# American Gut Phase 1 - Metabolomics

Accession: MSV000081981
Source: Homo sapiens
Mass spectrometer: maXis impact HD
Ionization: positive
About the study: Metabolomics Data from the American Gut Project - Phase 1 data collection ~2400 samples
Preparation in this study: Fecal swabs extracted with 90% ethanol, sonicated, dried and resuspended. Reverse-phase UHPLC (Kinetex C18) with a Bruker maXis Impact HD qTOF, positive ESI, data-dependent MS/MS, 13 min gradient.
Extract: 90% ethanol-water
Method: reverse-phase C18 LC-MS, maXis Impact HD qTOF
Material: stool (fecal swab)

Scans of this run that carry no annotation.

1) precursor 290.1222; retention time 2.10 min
228.1026 100
272.0919 68
182.0961 22
229.1052 21
273.0923 14
167.0747 8
198.0978 7
274.0946 7
181.0831 6
156.0761 6

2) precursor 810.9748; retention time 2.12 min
188.0914 100
170.0802 57
608.2299 41
138.0543 41
168.0667 26
204.0854 21
218.0668 18
128.0690 17
609.2353 16
421.1494 16

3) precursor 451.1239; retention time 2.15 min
451.1222 100
331.1662 7
147.1119 7
445.1087 7
374.0880 6
192.9963 6
221.0411 6
449.1456 6
249.0735 6
277.0636 5

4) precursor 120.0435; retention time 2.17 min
120.0449 100
92.0481 38
78.9537 11
110.0597 5

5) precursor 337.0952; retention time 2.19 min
337.0943 100
335.1048 95
249.0415 34
263.0580 25
293.0683 18
233.0668 12
189.0379 12
205.0143 9
248.0304 9
222.0169 8

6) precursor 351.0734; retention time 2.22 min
351.0743 100
349.0847 49
293.0683 37
249.0446 20
349.1736 18
177.0422 11
221.0695 10
263.0556 9
205.0152 8
160.9866 7

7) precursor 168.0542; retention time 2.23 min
168.0546 100
139.0512 21
126.0425 10
148.0540 7
117.0384 3
159.0311 2
132.0391 2
155.0461 2
150.9914 2
163.0286 2

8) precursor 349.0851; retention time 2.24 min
349.0862 100
291.0753 12
177.0419 6
221.0699 5
203.0615 5
159.0333 4
347.1493 4
175.0323 4
195.0547 4
205.0146 4

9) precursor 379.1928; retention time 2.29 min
379.1967 100
333.0327 66
377.1455 35
315.0263 32
297.0097 25
164.0711 23
362.1518 19
231.0966 17
361.1456 16
131.9751 13

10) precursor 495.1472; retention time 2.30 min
495.1478 100
375.2014 9
493.3158 8
492.1858 5
376.2018 4
164.0694 4
126.0900 4
493.1742 3
350.2400 3
492.2905 3

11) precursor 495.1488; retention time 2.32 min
495.1488 100
375.2042 11
415.1967 3
492.1666 3
493.1444 2
381.3013 2
205.0551 2
365.0494 2
493.2348 2
239.0926 2

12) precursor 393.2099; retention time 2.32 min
393.2107 100
330.9944 35
312.9837 30
391.1819 27
380.9679 23
277.1087 20
115.0530 17
245.1107 17
347.1621 17
115.0779 16

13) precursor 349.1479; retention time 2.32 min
349.1476 100
217.1001 32
261.1319 25
347.1655 13
337.8175 12
197.1263 11
86.1002 11
165.0039 10
250.0213 9
188.1263 9

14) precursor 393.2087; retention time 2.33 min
393.2086 100
330.9941 15
257.1919 10
124.0741 9
302.1051 8
391.1543 8
203.0121 8
352.1318 8
354.0007 8
391.2274 7

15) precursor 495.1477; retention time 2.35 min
183.0769 100
495.1496 86
161.0595 9
190.1189 8
185.0948 8
218.0116 8
381.1233 7
133.0583 6
293.7874 6
366.1913 6

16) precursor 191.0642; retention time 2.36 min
191.0642 100
147.0381 25
169.0507 16
138.0340 10
160.0453 9
160.9890 8
178.9982 5
182.0571 4
121.9638 4
125.0243 3

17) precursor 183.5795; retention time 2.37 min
161.0650 100
139.0523 41
163.0264 24
145.0165 15
126.0437 13
148.0559 8
141.9585 6
100.9908 5
164.0335 5
118.9999 4

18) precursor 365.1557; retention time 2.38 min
363.1623 100
365.1577 34
305.1574 10

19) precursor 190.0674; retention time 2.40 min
190.0674 100
161.0643 32
139.0530 12
126.0433 6
148.0564 5
168.0563 4
147.0362 3
138.0389 3
163.0294 3
160.9869 2

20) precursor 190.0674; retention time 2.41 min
190.0670 100
161.0642 19
139.0509 10
168.0555 5
126.0440 5
148.0546 3
147.0327 2
140.0540 2
103.0364 2
113.0372 2

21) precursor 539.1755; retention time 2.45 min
539.1743 100
419.2232 7
437.2357 2
234.1158 1
243.0865 1
283.1191 1
537.2340 1
429.1417 1
523.2433 1
186.0948 1

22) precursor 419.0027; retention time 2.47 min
419.0049 100
238.9859 41
221.0178 21
163.0155 18
326.9893 18
86.0978 14
317.0064 14
364.9431 14
318.9936 13
219.0266 13

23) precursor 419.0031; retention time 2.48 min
419.0003 100
221.0202 28
238.9863 20
86.0952 18
308.9976 15
198.9978 15
200.9864 14
239.9910 14
371.2229 13
417.1913 13

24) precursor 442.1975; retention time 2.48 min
315.1335 100
442.1975 55
316.1433 28
119.0720 24
269.1245 21
254.1170 20
147.1201 10
221.1341 9
414.1978 8
422.1367 8

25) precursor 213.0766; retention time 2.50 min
213.0765 100
147.0384 24
205.0156 14
191.0645 12
160.0431 12
178.9998 10
204.0720 7
89.0593 6
160.9902 5
182.0582 5

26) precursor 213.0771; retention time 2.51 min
213.0773 100
147.0379 28
182.0593 13
205.0165 13
160.0471 13
191.0657 9
138.0337 7
178.9999 7
116.9630 6
160.9905 5

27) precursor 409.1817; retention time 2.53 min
407.1884 100
409.1851 20
349.1824 11
350.1874 2

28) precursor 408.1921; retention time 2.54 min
408.1921 100
349.1832 52
350.1851 8

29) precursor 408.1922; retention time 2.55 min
408.1916 100
349.1828 53
350.1871 10

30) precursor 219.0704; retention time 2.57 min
219.0703 100
190.0681 29
168.0542 27
146.0400 10
161.0664 10
181.0649 7
155.0487 6
159.0493 5
139.0509 4
145.0166 3

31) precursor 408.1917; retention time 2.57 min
408.1925 100
349.1838 52
350.1859 7

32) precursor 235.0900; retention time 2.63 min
235.0908 100
138.0314 35
147.0367 29
205.0147 28
182.0582 20
160.0458 19
179.0002 9
204.0735 8
160.9899 8
213.0762 8

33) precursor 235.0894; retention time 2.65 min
235.0894 100
147.0371 28
161.0632 24
205.0153 17
160.0480 15
204.0737 13
182.0602 12
138.0311 12
205.0913 11
160.9884 9

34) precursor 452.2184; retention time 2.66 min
452.2183 100
393.2100 50
394.2120 9

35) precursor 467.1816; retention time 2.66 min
465.1942 100
467.1831 39
407.1893 20
349.1828 5
408.1941 3
251.0773 2
233.0706 2

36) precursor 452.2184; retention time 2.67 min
452.2194 100
393.2104 57
394.2131 10
395.2151 3

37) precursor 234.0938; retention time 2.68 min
234.0942 100
205.0885 22
161.0668 13
183.0772 13
147.0384 10
160.0448 5
138.0326 4
204.0728 4
174.0634 4
190.0713 3

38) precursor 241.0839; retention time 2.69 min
241.0849 100
168.0549 22
146.0406 13
212.0822 12
190.0673 11
181.0658 10
161.0645 10
139.0531 9
159.0510 9
203.0728 7

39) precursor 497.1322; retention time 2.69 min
497.1311 100
439.1316 18
205.0150 11
381.1237 11
293.0647 11
495.2557 11
394.0920 10
395.1016 10
249.0386 10
347.1317 9

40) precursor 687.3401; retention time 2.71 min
687.3442 100
525.2805 23
654.4321 11
213.1429 8
353.1595 7
293.0747 7
685.2686 7
426.1610 7
685.2200 7
599.8386 6

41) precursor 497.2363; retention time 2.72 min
497.2356 100
249.0483 1
187.1485 1
249.1209 1
263.0209 1
222.0209 1
495.2303 1
81.1044 1
405.1160 1
494.1957 1

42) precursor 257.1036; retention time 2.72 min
257.1038 100
147.0372 44
138.0323 27
205.0152 27
160.0442 20
182.0603 16
249.0419 16
179.0016 11
235.0904 9
160.9878 7

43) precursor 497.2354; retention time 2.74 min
497.2350 100
495.2409 21
437.2352 2
438.2372 1
495.1767 1
226.0819 1
198.0257 1
277.0962 1
89.0591 1
184.0866 1

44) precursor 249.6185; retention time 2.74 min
227.1051 100
207.0542 34
233.0714 32
205.0902 31
163.0280 31
145.0169 25
189.0422 22
161.0638 19
139.0515 18
183.0774 17

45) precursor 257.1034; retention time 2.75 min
257.1038 100
147.0381 33
182.0584 29
138.0317 21
249.0405 17
160.0464 16
235.0892 15
205.0148 14
204.0716 12
161.0644 11

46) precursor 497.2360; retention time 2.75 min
495.2415 100
497.2389 18
437.2371 13
438.2392 2

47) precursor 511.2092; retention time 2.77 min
509.2205 100
511.2100 23
451.2150 16
393.2085 6
452.2213 4

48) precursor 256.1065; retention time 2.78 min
256.1060 100
205.0917 24
227.1035 11
139.0502 11
183.0769 11
160.0449 10
174.0727 9
181.0611 8
161.0626 7
233.0625 6

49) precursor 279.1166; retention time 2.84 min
279.1170 100
147.0378 40
160.0456 37
182.0592 36
138.0322 30
205.0156 26
249.0411 23
204.0738 20
226.0865 16
257.1049 15

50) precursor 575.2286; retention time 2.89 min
572.3234 100
575.2277 62
517.2250 27
573.3275 24
571.3240 12
555.2324 8
103.0355 6
572.2039 6
573.2460 5
573.2124 5

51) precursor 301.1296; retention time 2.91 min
301.1300 100
182.0586 32
204.0717 27
147.0377 26
160.0456 25
205.0140 20
89.0590 19
226.0845 18
138.0317 18
249.0405 15

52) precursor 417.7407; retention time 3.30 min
89.0587 100
166.0897 75
133.0848 62
188.1031 53
144.0771 53
177.1119 51
210.1167 35
232.1312 19
221.1372 14
134.0881 10

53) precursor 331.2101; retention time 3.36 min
331.2094 100
329.1957 13
301.1169 7
255.1179 4
316.8204 3
207.0905 3
161.1297 3
329.2294 2
116.9669 2
245.0997 2

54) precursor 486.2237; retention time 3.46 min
349.1386 100
345.1438 38
486.2242 24
350.1422 19
168.0644 15
182.0816 15
138.0901 15
484.2964 10
133.0862 9
289.1197 7

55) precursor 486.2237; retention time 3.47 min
349.1394 100
345.1460 41
486.2237 22
182.0823 21
138.0896 15
484.3008 15
350.1409 14
168.0636 13
346.1479 11
289.1165 8

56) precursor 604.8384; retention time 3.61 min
604.8397 100
601.8592 30
359.1621 22
89.0584 20
133.0873 17
602.3636 14
593.3484 14
177.1123 13
602.8627 13
166.0918 10

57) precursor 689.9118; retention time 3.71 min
689.9110 100
133.0838 48
177.1112 41
89.0595 22
681.4011 22
687.9384 21
681.9014 21
678.9153 15
679.4195 14
687.4218 12

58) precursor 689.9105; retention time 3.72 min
689.9146 100
133.0862 60
687.9352 33
89.0595 33
687.4324 31
681.4028 24
177.1119 21
188.1020 16
678.9233 15
199.1258 10

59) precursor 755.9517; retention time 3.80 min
755.9572 100
753.4752 80
133.0853 70
89.0611 69
753.9772 43
177.1145 33
747.4418 25
744.9655 24
754.3828 22
134.0885 20

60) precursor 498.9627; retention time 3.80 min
133.0843 100
89.0592 80
177.1122 69
221.1353 30
124.0809 26
155.0972 25
199.1251 22
144.0739 18
102.0661 15
496.9397 14

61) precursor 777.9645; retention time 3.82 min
777.9666 100
775.4882 42
89.0595 37
133.0869 35
775.9939 21
769.4477 16
124.0820 14
775.5542 13
767.4783 12
144.0780 11

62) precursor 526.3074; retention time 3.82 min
133.0847 100
89.0592 93
144.0781 52
177.1114 49
188.1039 40
166.0918 38
221.1374 25
134.0907 23
199.1234 20
254.1436 20

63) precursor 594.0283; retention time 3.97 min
89.0590 100
133.0851 88
177.1117 49
343.1643 39
221.1389 35
243.1506 31
102.0668 26
124.0806 25
155.0967 25
199.1239 20

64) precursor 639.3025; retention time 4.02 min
639.3036 100
301.1550 78
429.1619 69
177.1131 62
133.0864 52
89.0594 43
199.1297 23
124.0782 22
329.1497 20
431.1856 17

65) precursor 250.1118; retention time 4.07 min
182.0499 100
250.1118 92
194.0475 15
183.0557 11
134.0441 10
167.0244 8
227.0603 7
157.1115 6
193.0553 6
197.0847 5

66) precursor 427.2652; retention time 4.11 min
427.2661 100
117.0935 11
425.2869 11
175.1340 8
234.1767 7
286.1673 6
189.1279 6
280.0464 6
397.8730 6
160.9861 5

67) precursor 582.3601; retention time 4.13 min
89.0589 100
133.0838 83
177.1126 51
168.1071 21
102.0680 19
80.0578 17
166.0885 16
221.1301 16
276.1580 16
243.1586 15

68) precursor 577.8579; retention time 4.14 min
89.0598 100
133.0863 59
177.1097 49
155.0995 37
87.0430 26
221.1422 24
102.0666 21
210.1168 19
115.0739 18
199.1265 17

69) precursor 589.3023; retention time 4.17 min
589.3057 100
464.2161 45
465.2308 42
466.2281 28
177.1135 23
133.0845 22
467.2404 13
343.1619 13
348.2073 12
527.1990 12

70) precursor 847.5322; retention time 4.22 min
357.2771 100
358.2764 39
355.2657 22
373.2759 16
395.2590 15
357.2322 11
397.2716 11
356.2487 9
131.0831 9
294.1992 8

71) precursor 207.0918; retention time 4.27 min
207.0926 100
180.0766 9
190.0679 9
205.0759 8
165.0710 8
152.0624 7
178.0607 5
183.1496 5
191.0774 5
138.1305 5

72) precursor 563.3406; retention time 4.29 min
563.3354 100
133.0857 19
177.1134 15
124.0811 14
168.1077 13
561.2517 12
560.2877 11
175.0897 9
474.0821 9
463.2086 9

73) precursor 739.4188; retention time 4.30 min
381.2065 100
382.2094 15
133.0867 11
89.0589 9
359.2231 8
736.4872 6
177.1130 6
557.5630 5
568.3069 5
168.0811 5

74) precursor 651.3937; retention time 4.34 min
651.3929 100
133.0853 28
89.0581 12
177.1085 7
87.0428 6
124.0790 6
529.2252 5
146.0943 5
287.1837 5
407.1728 4

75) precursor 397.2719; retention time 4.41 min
397.2722 100
357.2794 16
395.2434 9
133.1049 5
323.2024 4
395.2792 4
377.2796 4
179.0863 3
277.1853 3
335.1529 3

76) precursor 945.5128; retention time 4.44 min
357.2781 100
358.2864 24
375.2917 14
376.2918 6
359.2854 5
135.1156 4
187.1466 4
195.1393 4
175.1494 4
866.5642 4

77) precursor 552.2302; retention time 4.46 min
529.2135 100
413.2407 49
395.2256 38
511.2010 30
530.2195 22
493.1930 20
494.1973 17
431.2430 14
414.2385 14
550.3604 12

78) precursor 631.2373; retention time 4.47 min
345.1443 100
133.0865 39
346.1435 30
213.0998 24
241.0981 24
177.1702 21
177.1105 18
291.1729 18
407.1445 17
343.1622 15

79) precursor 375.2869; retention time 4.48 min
357.2830 100
358.2872 30
275.1999 24
339.2707 20
375.2910 19
340.2665 18
149.1327 16
83.0864 15
283.1205 15
311.2758 14

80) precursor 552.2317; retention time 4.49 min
529.2174 100
413.2335 65
511.2060 35
493.1972 32
530.2180 27
395.2206 24
494.1980 14
431.2438 11
396.2249 10
547.2222 10

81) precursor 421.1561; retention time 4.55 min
207.0900 100
419.2429 39
192.0782 22
180.0790 16
259.0944 12
165.0661 12
360.6596 11
387.2485 10
208.1019 10
192.0980 10

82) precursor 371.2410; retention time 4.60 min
371.2393 100
241.1671 10
97.9403 10
226.1378 9
330.1947 9
205.1607 9
266.1056 7
289.9438 7
355.0784 7
153.0698 6

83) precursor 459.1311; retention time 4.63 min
459.1323 100
387.1296 34
388.1411 21
407.2809 20
415.1389 16
299.1376 15
163.1114 15
391.1129 15
457.3586 15
161.1391 13

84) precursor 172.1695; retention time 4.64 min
172.1706 100
130.0106 14
131.9268 12
149.9396 9
97.0656 7
139.1264 6
132.0078 4
154.9659 4
113.9583 4
152.1031 4

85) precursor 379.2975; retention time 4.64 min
379.2934 100
361.2828 52
245.1876 13
199.1529 12
362.2886 12
124.1200 10
157.1014 10
105.0662 9
123.0826 9
133.0980 9

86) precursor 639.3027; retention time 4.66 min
639.3055 100
301.1551 86
516.2354 41
431.1825 40
429.1674 37
430.1659 22
637.2893 18
257.1308 16
89.0563 15
302.1630 15

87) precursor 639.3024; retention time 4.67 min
639.3016 100
301.1526 50
429.1626 47
431.1747 32
516.2352 28
302.1575 24
430.1697 23
637.2861 13
285.1227 13
517.2360 12

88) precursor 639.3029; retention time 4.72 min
639.3021 100
301.1539 65
429.1738 34
637.2836 26
516.2343 24
431.1826 19
257.1247 13
636.3842 12
302.1560 12
636.4153 12

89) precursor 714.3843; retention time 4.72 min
714.3914 100
589.3033 92
464.2218 44
590.3065 28
392.1964 18
465.2193 18
711.4202 16
591.3268 15
466.2329 14
301.1588 14

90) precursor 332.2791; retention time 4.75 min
332.2808 100
118.0850 26
164.0898 22
279.2315 10
146.0792 9
227.2029 6
199.1422 6
145.0690 6
330.2599 6
272.2590 5

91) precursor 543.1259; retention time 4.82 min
541.1298 100
543.1271 74
436.0972 13
541.3014 13
423.1018 12
453.0957 9
452.1112 9
210.1090 8
171.1482 8
227.1471 8

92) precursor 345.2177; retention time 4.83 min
345.2187 100
343.2079 62
285.1957 17
219.0790 16
284.1967 11
170.0577 7
343.1567 6
327.1321 6
287.2038 5
161.0655 5

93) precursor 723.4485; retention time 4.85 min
723.4474 100
681.3922 14
491.0196 13
720.4854 12
297.1607 12
714.0585 12
405.2177 11
660.8943 11
720.4134 11
121.0971 10

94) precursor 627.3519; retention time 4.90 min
624.0320 100
349.1848 59
625.0321 39
627.3513 31
623.0284 11
180.1047 11
285.1896 10
565.2454 10
565.7776 10
244.1274 9

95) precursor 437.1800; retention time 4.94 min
430.1336 100
412.1224 71
235.0960 42
391.1450 41
400.3322 25
407.1164 23
373.1348 21
432.1431 21
371.0966 20
409.1431 19

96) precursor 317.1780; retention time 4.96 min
256.2595 100
257.2692 26
133.0631 24
299.1511 23
285.1024 20
217.1993 19
157.0986 18
297.2383 17
166.1631 15
185.1481 15

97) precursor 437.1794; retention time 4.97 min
412.1272 100
430.1357 86
407.1153 61
413.1284 56
235.0957 37
207.0908 35
423.2944 34
369.0769 31
409.1520 31
189.0358 29

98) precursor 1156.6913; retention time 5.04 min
1156.6820 100
945.5289 50
669.4272 26
601.3640 24
212.1661 20
556.3377 20
946.5329 20
858.4916 16
443.2559 15
214.0815 14

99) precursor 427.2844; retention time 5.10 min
427.2864 100
409.2774 10
283.1691 8
284.1764 7
285.1891 6
133.0634 5
252.1509 5
251.1390 5
285.2376 4
147.1182 4

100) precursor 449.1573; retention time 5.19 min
426.1399 100
444.1507 82
421.1309 41
325.2489 28
203.0491 21
429.1638 19
183.1184 17
161.1338 17
427.1561 16
131.0840 15

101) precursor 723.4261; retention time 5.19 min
411.2510 100
412.2542 29
413.2632 28
715.3085 5
299.1396 5
373.2783 5
437.1837 5
414.2819 5
427.2148 4
222.9608 4

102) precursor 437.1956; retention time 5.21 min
437.1956 100
409.1625 13
414.1546 10
258.9907 9
412.1317 9
416.1873 8
430.1360 8
357.1381 8
407.1544 7
373.1996 7

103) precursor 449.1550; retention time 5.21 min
444.1508 100
426.1379 89
445.1499 62
447.2758 39
421.1303 31
403.1168 30
405.1617 27
99.0790 20
427.1448 20
387.1578 19

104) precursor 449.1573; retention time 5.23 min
426.1393 100
444.1472 76
405.1615 32
446.1504 31
403.1178 30
433.3228 28
445.1487 26
369.1367 24
427.1522 22
447.2797 22

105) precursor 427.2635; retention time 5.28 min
285.2435 100
286.2444 21
427.2635 15
408.2528 12
254.2471 12
425.2393 10
287.2527 9
216.0691 9
155.0113 8
379.1523 8

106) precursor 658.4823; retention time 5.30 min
117.0908 100
175.1337 89
349.2545 21
118.0944 18
233.1759 14
291.2159 13
658.4787 9
191.1268 9
616.1755 9
176.1377 8

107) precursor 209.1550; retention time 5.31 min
209.1531 100
141.0931 10
149.0649 7
187.8759 6
167.0942 6
191.1742 6
185.0457 5
191.1418 5
179.1048 5
182.9854 5

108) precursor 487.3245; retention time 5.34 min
487.3246 100
426.1424 15
419.1749 11
444.1567 9
424.1531 7
437.1809 6
445.2821 6
86.0947 5
345.0695 5
421.1284 5

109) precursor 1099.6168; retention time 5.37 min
1099.6154 100
118.0868 26
246.1674 7
119.0883 5
411.2501 5
357.1525 4
316.6761 4
729.9016 4
659.4084 4
709.6454 4

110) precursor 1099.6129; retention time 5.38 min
1099.6139 100
118.0871 29
357.2869 8
475.2666 7
748.3250 7
375.2841 6
648.0437 6
95.0873 6
785.5931 6
749.3130 6

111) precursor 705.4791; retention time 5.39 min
357.2780 100
358.2768 18
121.0989 11
193.1227 10
665.3671 7
321.2629 7
375.2818 7
187.1484 7
343.2879 6
150.0943 5

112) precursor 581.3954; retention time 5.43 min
194.1172 100
388.2891 32
581.3921 29
195.1237 12
389.2874 8
166.1217 6
326.2920 6
479.2682 6
138.0931 5
176.1099 4

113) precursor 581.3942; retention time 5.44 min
194.1180 100
388.2857 43
581.3965 33
195.1215 17
166.1240 8
167.1256 8
243.1332 6
342.6595 5
533.3478 5
121.1016 5

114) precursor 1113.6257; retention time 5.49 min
1113.6329 100
118.0843 38
433.7966 11
371.1609 10
1098.9191 9
706.3711 8
462.2664 8
283.1581 8
462.2047 8
817.6523 8

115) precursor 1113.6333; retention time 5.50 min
1113.6359 100
118.0855 73
120.0859 10
881.7900 9
904.7538 8
237.0865 7
515.3318 7
168.1065 7
840.8596 6
950.9659 6

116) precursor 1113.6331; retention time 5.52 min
1113.6259 100
118.0849 19
579.3279 10
146.1086 7
225.1644 6
617.3229 6
921.9917 6
366.2233 6
474.2617 6
711.0701 6

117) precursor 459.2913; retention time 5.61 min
459.2944 100
435.1540 4
440.1625 3
433.1971 3
454.1919 2
199.0212 2
151.0781 2
292.9951 2
81.0150 2
109.0013 2

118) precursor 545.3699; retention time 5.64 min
199.1695 100
545.3671 81
200.1731 19
525.3566 19
542.3874 18
543.3265 12
543.3925 10
526.3608 9
89.0598 9
543.2693 7
